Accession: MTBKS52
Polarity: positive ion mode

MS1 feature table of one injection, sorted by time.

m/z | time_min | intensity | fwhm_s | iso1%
186.954 | 0.13 | 2.7e1 | 5 | -
117.935 | 0.36 | 2.4e1 | 11 | -
186.957 | 0.49 | 2.5e1 | 7 | -
145.929 | 0.50 | 2.2e1 | 4 | -
128.955 | 0.57 | 3.2e1 | 3 | -
130.967 | 0.58 | 4.1e1 | 12 | -
145.934 | 0.58 | 2.9e1 | 7 | -
128.951 | 0.60 | 3.1e1 | 8 | -
158.963 | 0.62 | 6.6e1 | 18 | -
117.935 | 0.66 | 2.3e1 | 10 | -
146.165 | 0.68 | 3.6e1 | 4 | -
527.885 | 0.70 | 9.2e1 | 3 | -
269.947 | 0.70 | 8.6e1 | 4 | -
296.942 | 0.70 | 7.0e1 | 4 | -
754.855 | 0.70 | 6.2e1 | 3 | -
869.823 | 0.70 | 5.4e1 | 3 | -
123.042 | 0.70 | 4.3e1 | 5 | -
115.991 | 0.70 | 3.4e1 | 3 | -
105.002 | 0.70 | 3.1e1 | 4 | -
368.875 | 0.70 | 2.8e1 | 4 | -
526.901 | 0.71 | 9.2e1 | 3 | -
702.791 | 0.71 | 9.1e1 | 4 | -
555.856 | 0.71 | 8.4e1 | 4 | -
612.879 | 0.71 | 8.3e1 | 2 | -
450.901 | 0.71 | 7.7e1 | 3 | -
386.919 | 0.71 | 7.2e1 | 3 | -
411.920 | 0.71 | 7.0e1 | 4 | -
215.915 | 0.71 | 6.9e1 | 3 | -
613.866 | 0.71 | 6.6e1 | 4 | -
755.849 | 0.71 | 6.3e1 | 3 | -
443.871 | 0.71 | 5.8e1 | 4 | -
498.906 | 0.71 | 5.4e1 | 4 | -
582.890 | 0.71 | 4.6e1 | 3 | -
868.836 | 0.71 | 4.6e1 | 3 | -
899.796 | 0.71 | 4.4e1 | 3 | -
263.934 | 0.71 | 4.2e1 | 4 | -
301.897 | 0.71 | 4.2e1 | 3 | -
615.863 | 0.71 | 4.2e1 | 3 | -
728.848 | 0.71 | 3.9e1 | 4 | -
558.848 | 0.71 | 3.6e1 | 3 | -
646.834 | 0.71 | 3.4e1 | 4 | -
726.862 | 0.71 | 3.3e1 | 3 | -
842.817 | 0.71 | 2.9e1 | 3 | -
585.889 | 0.71 | 2.6e1 | 2 | -
410.917 | 0.72 | 9.6e1 | 3 | -
270.949 | 0.72 | 8.8e1 | 2 | -
412.917 | 0.72 | 8.5e1 | 3 | -
255.945 | 0.72 | 8.3e1 | 4 | -
614.865 | 0.72 | 5.5e1 | 3 | -
556.856 | 0.72 | 5.2e1 | 4 | -
481.848 | 0.72 | 5.0e1 | 3 | -
327.892 | 0.72 | 4.9e1 | 3 | -
483.849 | 0.72 | 4.2e1 | 3 | -
105.005 | 0.72 | 4.1e1 | 4 | -
132.999 | 0.72 | 4.0e1 | 4 | -
149.954 | 0.72 | 3.4e1 | 3 | -
369.868 | 0.72 | 3.3e1 | 4 | -
901.779 | 0.72 | 2.6e1 | 4 | -
112.968 | 0.73 | 9.9e1 | 4 | -
700.789 | 0.73 | 8.3e1 | 4 | -
130.021 | 0.73 | 3.2e1 | 4 | -
267.931 | 0.73 | 3.0e1 | 4 | -
530.861 | 0.73 | 2.8e1 | 4 | -
153.034 | 0.73 | 2.5e1 | 3 | -
441.870 | 0.74 | 6.9e1 | 4 | -
100.025 | 0.74 | 5.2e1 | 5 | -
116.987 | 0.74 | 4.1e1 | 4 | -
297.941 | 0.74 | 2.9e1 | 3 | -
694.673 | 0.78 | 8.6e1 | 2 | -
210.884 | 0.79 | 6.0e1 | 2 | -
105.110 | 0.83 | 8.2e1 | 3 | -
296.067 | 0.83 | 6.5e1 | 2 | -
350.776 | 0.84 | 4.2e1 | 3 | -
305.135 | 0.85 | 9.7e1 | 4 | -
312.823 | 0.85 | 3.9e1 | 3 | -
131.053 | 0.85 | 8.4e1 | 3 | -
120.066 | 0.85 | 6.4e1 | 7 | -
298.993 | 0.85 | 5.6e1 | 3 | -
336.949 | 0.85 | 4.2e1 | 3 | -
295.117 | 0.85 | 3.7e1 | 2 | -
322.967 | 0.85 | 3.5e1 | 4 | -
176.102 | 0.86 | 8.8e1 | 2 | -
247.059 | 0.86 | 2.7e1 | 3 | -
177.062 | 0.87 | 4.0e1 | 3 | -
203.052 | 0.88 | 6.4e1 | 4 | -
513.115 | 0.90 | 4.3e1 | 2 | -
265.014 | 0.91 | 5.5e1 | 8 | -
885.240 | 0.92 | 6.5e1 | 3 | -
255.104 | 0.92 | 5.7e1 | 3 | -
106.051 | 0.92 | 2.9e1 | 12 | -
652.226 | 0.93 | 9.0e1 | 3 | -
146.093 | 0.93 | 6.9e1 | 2 | -
441.096 | 0.93 | 6.7e1 | 3 | -
484.118 | 0.93 | 6.5e1 | 5 | -
259.086 | 0.93 | 6.4e1 | 2 | -
1027.350 | 0.93 | 6.1e1 | 3 | -
112.050 | 0.93 | 6.0e1 | 2 | -
869.243 | 0.93 | 4.7e1 | 2 | -
847.293 | 0.93 | 3.4e1 | 2 | -
1390.409 | 0.93 | 3.1e1 | 2 | -
1098.344 | 0.93 | 2.3e1 | 2 | -
690.190 | 0.94 | 6.8e1 | 3 | -
152.058 | 0.94 | 5.5e1 | 2 | -
820.246 | 0.94 | 5.4e1 | 3 | -
332.132 | 0.94 | 5.2e1 | 3 | -
991.303 | 0.94 | 4.3e1 | 2 | -
1177.369 | 0.94 | 3.8e1 | 3 | -
204.086 | 0.94 | 3.8e1 | 3 | -
360.146 | 0.94 | 3.7e1 | 2 | -
883.252 | 0.94 | 3.7e1 | 4 | -
679.201 | 0.94 | 2.4e1 | 2 | -
1488.454 | 0.94 | 2.3e1 | 3 | -
1578.986 | 0.95 | 9.9e1 | 3 | 68
381.646 | 0.95 | 8.8e1 | 4 | -
448.165 | 0.95 | 8.2e1 | 4 | -
1579.467 | 0.95 | 7.9e1 | 2 | -
696.215 | 0.95 | 7.6e1 | 4 | 75
643.167 | 0.95 | 5.8e1 | 4 | -
541.130 | 0.95 | 5.6e1 | 4 | -
1227.349 | 0.95 | 5.0e1 | 2 | -
1054.311 | 0.95 | 4.8e1 | 2 | -
475.178 | 0.95 | 4.4e1 | 7 | -
712.690 | 0.95 | 3.6e1 | 3 | -
1920.600 | 0.95 | 3.6e1 | 3 | 171
784.218 | 0.95 | 3.4e1 | 4 | -
1038.332 | 0.95 | 3.3e1 | 3 | -
1410.429 | 0.95 | 2.5e1 | 3 | -
134.045 | 0.96 | 8.9e1 | 14 | -
613.157 | 0.96 | 8.7e1 | 3 | -
462.187 | 0.96 | 8.0e1 | 4 | -
382.314 | 0.96 | 6.0e1 | 3 | -
381.544 | 0.96 | 5.7e1 | 4 | -
525.661 | 0.96 | 4.9e1 | 5 | -
385.089 | 0.96 | 4.2e1 | 6 | -
475.171 | 0.96 | 3.8e1 | 9 | -
133.061 | 0.96 | 3.6e1 | 8 | -
451.042 | 0.96 | 2.8e1 | 5 | -
314.093 | 0.96 | 2.4e1 | 6 | -
1139.248 | 0.96 | 8.6e1 | 6 | -
1141.242 | 0.96 | 5.6e1 | 5 | -
229.152 | 0.96 | 5.5e1 | 3 | -
576.095 | 0.96 | 5.1e1 | 11 | -
264.022 | 0.96 | 4.3e1 | 9 | -
354.097 | 0.96 | 3.4e1 | 3 | -
558.085 | 0.96 | 3.3e1 | 5 | -
740.150 | 0.96 | 2.5e1 | 3 | -
120.065 | 0.96 | 2.4e1 | 8 | -
241.157 | 0.97 | 3.9e1 | 2 | -
1140.231 | 0.97 | 3.1e1 | 6 | -
781.150 | 0.97 | 2.7e1 | 3 | -
799.130 | 0.98 | 6.5e1 | 4 | -
843.148 | 0.98 | 4.6e1 | 8 | -
169.015 | 0.98 | 3.5e1 | 4 | -
585.103 | 0.99 | 9.7e1 | 3 | 21
1201.249 | 0.99 | 9.5e1 | 3 | -
175.118 | 0.99 | 4.6e1 | 8 | -
1203.223 | 0.99 | 3.7e1 | 4 | -
1240.186 | 0.99 | 3.2e1 | 5 | -
569.115 | 0.99 | 3.0e1 | 4 | -
384.474 | 0.99 | 2.4e1 | 6 | -
1337.169 | 0.99 | 2.4e1 | 3 | -
247.043 | 1.00 | 7.4e1 | 10 | -
275.994 | 1.00 | 3.8e1 | 7 | -
499.121 | 1.00 | 3.3e1 | 3 | -
501.034 | 1.00 | 3.3e1 | 5 | -
227.015 | 1.00 | 2.2e1 | 4 | -
1239.201 | 1.01 | 6.4e1 | 6 | -
518.995 | 1.01 | 4.8e1 | 4 | -
457.014 | 1.01 | 4.0e1 | 4 | -
1314.180 | 1.01 | 2.2e1 | 6 | -
1220.191 | 1.01 | 2.2e1 | 3 | -
455.010 | 1.01 | 4.6e1 | 7 | -
740.162 | 1.01 | 2.4e1 | 4 | -
1201.234 | 1.02 | 8.8e1 | 5 | -
776.114 | 1.02 | 5.2e1 | 9 | -
725.201 | 1.02 | 4.1e1 | 4 | -
775.122 | 1.02 | 2.6e1 | 5 | -
838.145 | 1.02 | 2.5e1 | 7 | -
219.027 | 1.02 | 2.1e1 | 5 | -
805.174 | 1.03 | 6.5e1 | 10 | -
777.123 | 1.03 | 4.4e1 | 8 | -
1185.231 | 1.03 | 2.7e1 | 5 | -
897.071 | 1.03 | 2.4e1 | 5 | -
739.151 | 1.04 | 7.5e1 | 9 | -
432.175 | 1.04 | 4.4e1 | 4 | -
1528.357 | 1.04 | 2.6e1 | 3 | -
325.114 | 1.05 | 6.0e1 | 8 | -
543.128 | 1.05 | 4.7e1 | 5 | -
448.167 | 1.05 | 4.3e1 | 6 | -
441.095 | 1.05 | 2.8e1 | 4 | -
837.133 | 1.06 | 6.7e1 | 9 | 35
279.047 | 1.06 | 5.6e1 | 4 | -
836.130 | 1.06 | 4.7e1 | 10 | -
448.160 | 1.06 | 3.9e1 | 6 | -
806.186 | 1.06 | 3.7e1 | 7 | -
775.133 | 1.06 | 3.4e1 | 4 | -
455.104 | 1.07 | 4.4e1 | 4 | -
577.096 | 1.07 | 2.6e1 | 4 | -
462.178 | 1.07 | 2.1e1 | 7 | -
396.034 | 1.07 | 7.4e1 | 21 | -
275.992 | 1.07 | 5.5e1 | 12 | -
397.043 | 1.07 | 2.9e1 | 7 | -
433.023 | 1.07 | 2.5e1 | 3 | -
335.065 | 1.07 | 2.3e1 | 3 | -
102.053 | 1.07 | 2.2e1 | 7 | -
495.017 | 1.08 | 4.4e1 | 15 | -
463.066 | 1.09 | 3.2e1 | 4 | -
519.004 | 1.09 | 2.3e1 | 5 | -
277.029 | 1.10 | 8.0e1 | 7 | -
123.049 | 1.11 | 3.1e1 | 3 | -
531.054 | 1.11 | 2.4e1 | 7 | -
738.159 | 1.12 | 3.6e1 | 5 | -
396.037 | 1.13 | 5.6e1 | 6 | -
531.064 | 1.14 | 2.3e1 | 6 | -
499.106 | 1.15 | 2.5e1 | 3 | -
157.013 | 1.16 | 2.9e1 | 11 | -
123.045 | 1.18 | 4.1e1 | 6 | -
165.057 | 1.18 | 3.5e1 | 6 | -
147.076 | 1.18 | 5.3e1 | 10 | -
325.117 | 1.18 | 2.8e1 | 4 | -
476.162 | 1.20 | 3.8e1 | 5 | -
325.039 | 1.23 | 5.1e1 | 5 | -
738.159 | 1.23 | 3.2e1 | 3 | -
325.048 | 1.23 | 5.7e1 | 3 | -
363.004 | 1.23 | 3.9e1 | 4 | -
276.118 | 1.24 | 7.4e1 | 5 | -
123.049 | 1.24 | 3.0e1 | 3 | -
476.153 | 1.25 | 2.6e1 | 4 | -
739.155 | 1.25 | 2.4e1 | 3 | -
576.101 | 1.26 | 2.3e1 | 3 | -
490.169 | 1.27 | 3.9e1 | 8 | -
277.104 | 1.29 | 8.4e1 | 5 | -
738.148 | 1.29 | 3.3e1 | 6 | -
837.133 | 1.29 | 2.4e1 | 8 | -
129.016 | 1.29 | 2.2e1 | 4 | -
277.100 | 1.29 | 8.1e1 | 4 | -
397.043 | 1.29 | 3.3e1 | 5 | -
366.106 | 1.29 | 2.8e1 | 8 | -
514.121 | 1.30 | 6.1e1 | 3 | -
145.052 | 1.30 | 2.7e1 | 8 | -
152.056 | 1.32 | 5.4e1 | 5 | -
161.093 | 1.34 | 9.1e1 | 5 | -
146.092 | 1.34 | 8.6e1 | 3 | -
136.062 | 1.34 | 6.5e1 | 4 | -
242.559 | 1.34 | 2.2e1 | 3 | -
261.055 | 1.34 | 6.0e1 | 4 | -
124.040 | 1.34 | 3.8e1 | 3 | -
115.038 | 1.34 | 2.4e1 | 26 | -
141.963 | 1.34 | 2.3e1 | 5 | -
275.991 | 1.36 | 3.8e1 | 4 | -
129.020 | 1.36 | 3.2e1 | 13 | -
451.040 | 1.37 | 2.3e1 | 3 | -
263.013 | 1.39 | 5.2e1 | 5 | -
113.965 | 1.40 | 2.2e1 | 9 | -
307.034 | 1.41 | 3.0e1 | 3 | -
165.056 | 1.42 | 5.7e1 | 8 | -
277.030 | 1.42 | 5.6e1 | 12 | -
382.084 | 1.43 | 3.9e1 | 8 | -
492.172 | 1.43 | 2.7e1 | 6 | -
151.065 | 1.44 | 2.6e1 | 3 | -
383.071 | 1.45 | 2.7e1 | 4 | -
148.060 | 1.45 | 4.1e1 | 14 | -
134.043 | 1.45 | 2.5e1 | 6 | -
127.037 | 1.47 | 2.3e1 | 4 | -
320.145 | 1.49 | 2.1e1 | 5 | -
123.046 | 1.50 | 6.4e1 | 12 | -
141.020 | 1.50 | 4.8e1 | 3 | -
222.060 | 1.50 | 4.6e1 | 5 | -
125.022 | 1.50 | 4.2e1 | 5 | -
228.047 | 1.50 | 2.3e1 | 4 | -
452.993 | 1.50 | 2.2e1 | 4 | -
113.024 | 1.51 | 6.8e1 | 3 | -
125.025 | 1.51 | 5.2e1 | 4 | -
143.033 | 1.51 | 4.7e1 | 5 | -
405.984 | 1.51 | 3.3e1 | 6 | -
588.052 | 1.51 | 3.0e1 | 4 | -
461.971 | 1.51 | 2.8e1 | 3 | -
451.993 | 1.51 | 2.6e1 | 4 | -
544.069 | 1.51 | 2.6e1 | 2 | -
438.974 | 1.52 | 7.1e1 | 4 | -
215.016 | 1.52 | 6.9e1 | 3 | -
589.074 | 1.52 | 5.4e1 | 3 | -
111.008 | 1.52 | 4.8e1 | 5 | -
157.014 | 1.52 | 4.1e1 | 7 | -
248.033 | 1.52 | 2.6e1 | 4 | -
147.031 | 1.52 | 2.1e1 | 5 | -
426.019 | 1.52 | 2.1e1 | 5 | -
406.141 | 1.55 | 3.1e1 | 6 | -
338.086 | 1.56 | 3.0e1 | 5 | -
127.040 | 1.56 | 2.5e1 | 19 | -
673.181 | 1.56 | 7.1e1 | 6 | 30
229.156 | 1.57 | 7.4e1 | 5 | -
275.990 | 1.58 | 3.0e1 | 4 | -
158.962 | 1.58 | 3.0e1 | 5 | -
113.963 | 1.60 | 2.7e1 | 6 | -
166.064 | 1.64 | 3.4e1 | 5 | -
158.965 | 1.65 | 2.9e1 | 5 | -
256.132 | 1.67 | 3.9e1 | 4 | -
396.031 | 1.67 | 2.4e1 | 7 | -
275.995 | 1.71 | 3.2e1 | 7 | -
141.960 | 1.74 | 4.8e1 | 20 | -
322.081 | 1.74 | 2.9e1 | 4 | -
348.069 | 1.78 | 3.4e1 | 5 | -
128.952 | 1.78 | 2.6e1 | 8 | -
696.077 | 1.82 | 6.2e1 | 3 | -
385.082 | 1.82 | 6.1e1 | 4 | -
121.065 | 1.82 | 3.6e1 | 5 | -
152.056 | 1.82 | 2.1e1 | 3 | -
313.568 | 1.83 | 2.9e1 | 4 | -
190.069 | 1.83 | 2.6e1 | 4 | -
816.270 | 1.84 | 4.3e1 | 5 | -
128.950 | 1.84 | 2.7e1 | 6 | -
113.033 | 1.85 | 9.5e1 | 3 | -
524.198 | 1.86 | 6.9e1 | 6 | 26
205.036 | 1.87 | 2.8e1 | 4 | -
289.973 | 1.88 | 6.4e1 | 5 | -
205.119 | 1.88 | 3.2e1 | 2 | -
666.068 | 1.89 | 6.2e1 | 3 | -
245.038 | 1.89 | 5.1e1 | 3 | -
219.132 | 1.89 | 3.6e1 | 4 | -
407.997 | 1.89 | 9.6e1 | 4 | -
269.160 | 1.89 | 9.6e1 | 3 | -
147.044 | 1.89 | 9.1e1 | 5 | -
152.056 | 1.89 | 6.7e1 | 4 | -
298.565 | 1.89 | 5.1e1 | 4 | -
538.122 | 1.89 | 5.1e1 | 4 | -
119.051 | 1.89 | 4.8e1 | 5 | -
485.123 | 1.89 | 4.2e1 | 5 | -
290.976 | 1.89 | 4.1e1 | 3 | -
381.085 | 1.89 | 3.5e1 | 4 | -
275.013 | 1.89 | 3.1e1 | 5 | -
275.567 | 1.89 | 2.9e1 | 4 | -
355.071 | 1.90 | 9.7e1 | 3 | 15
189.957 | 1.90 | 4.2e1 | 5 | -
275.563 | 1.90 | 3.1e1 | 4 | -
213.981 | 1.90 | 2.5e1 | 4 | -
159.028 | 1.90 | 2.2e1 | 9 | -
259.040 | 1.91 | 6.7e1 | 5 | -
241.155 | 1.91 | 6.7e1 | 11 | -
217.949 | 1.91 | 2.3e1 | 4 | -
260.164 | 1.92 | 4.8e1 | 4 | -
189.123 | 1.92 | 4.1e1 | 4 | -
247.129 | 1.93 | 3.2e1 | 7 | -
170.045 | 1.94 | 5.3e1 | 3 | -
233.148 | 1.94 | 3.1e1 | 3 | -
322.084 | 1.94 | 2.8e1 | 6 | -
169.012 | 1.95 | 2.7e1 | 4 | -
133.107 | 1.95 | 3.1e1 | 4 | -
121.067 | 1.97 | 2.5e1 | 4 | -
252.074 | 1.97 | 2.1e1 | 3 | -
247.133 | 2.00 | 4.6e1 | 6 | -
219.133 | 2.00 | 4.9e1 | 5 | -
241.151 | 2.01 | 5.2e1 | 6 | -
128.951 | 2.01 | 2.3e1 | 7 | -
130.967 | 2.03 | 3.0e1 | 5 | -
288.200 | 2.04 | 2.6e1 | 7 | -
133.106 | 2.05 | 6.5e1 | 3 | -
116.070 | 2.05 | 4.6e1 | 5 | -
474.213 | 2.05 | 4.4e1 | 3 | -
258.147 | 2.05 | 3.5e1 | 4 | -
186.079 | 2.07 | 2.4e1 | 6 | -
261.145 | 2.11 | 5.4e1 | 4 | -
241.152 | 2.11 | 3.2e1 | 5 | -
130.969 | 2.11 | 2.8e1 | 5 | -
113.963 | 2.11 | 3.7e1 | 4 | -
184.061 | 2.12 | 4.4e1 | 3 | -
128.953 | 2.16 | 3.4e1 | 9 | -
275.110 | 2.16 | 2.8e1 | 5 | -
158.962 | 2.16 | 6.6e1 | 19 | -
478.113 | 2.18 | 5.5e1 | 4 | -
568.132 | 2.21 | 5.9e1 | 4 | -
481.108 | 2.21 | 4.4e1 | 4 | -
296.124 | 2.27 | 4.1e1 | 4 | -
160.077 | 2.27 | 3.1e1 | 4 | -
203.140 | 2.28 | 6.6e1 | 4 | -
253.120 | 2.29 | 2.6e1 | 3 | -
130.966 | 2.31 | 3.7e1 | 17 | -
189.123 | 2.33 | 5.5e1 | 3 | -
158.961 | 2.33 | 5.5e1 | 2 | -
283.128 | 2.34 | 6.0e1 | 3 | -
275.104 | 2.36 | 2.3e1 | 4 | -
314.181 | 2.37 | 2.3e1 | 5 | -
275.110 | 2.37 | 2.2e1 | 5 | -
162.024 | 2.38 | 2.3e1 | 4 | -
215.140 | 2.38 | 3.1e1 | 5 | -
217.156 | 2.39 | 8.4e1 | 3 | -
130.969 | 2.39 | 4.2e1 | 2 | -
179.048 | 2.41 | 4.2e1 | 7 | -
162.020 | 2.43 | 2.1e1 | 3 | -
328.197 | 2.44 | 4.9e1 | 4 | -
187.064 | 2.44 | 2.5e1 | 5 | -
169.050 | 2.45 | 3.6e1 | 4 | -
113.965 | 2.46 | 4.8e1 | 40 | -
215.139 | 2.46 | 2.4e1 | 4 | -
247.132 | 2.48 | 7.6e1 | 3 | -
286.173 | 2.50 | 8.4e1 | 3 | -
116.070 | 2.51 | 5.3e1 | 4 | -
171.027 | 2.52 | 3.7e1 | 3 | -
149.056 | 2.55 | 3.2e1 | 4 | -
131.050 | 2.55 | 7.8e1 | 3 | -
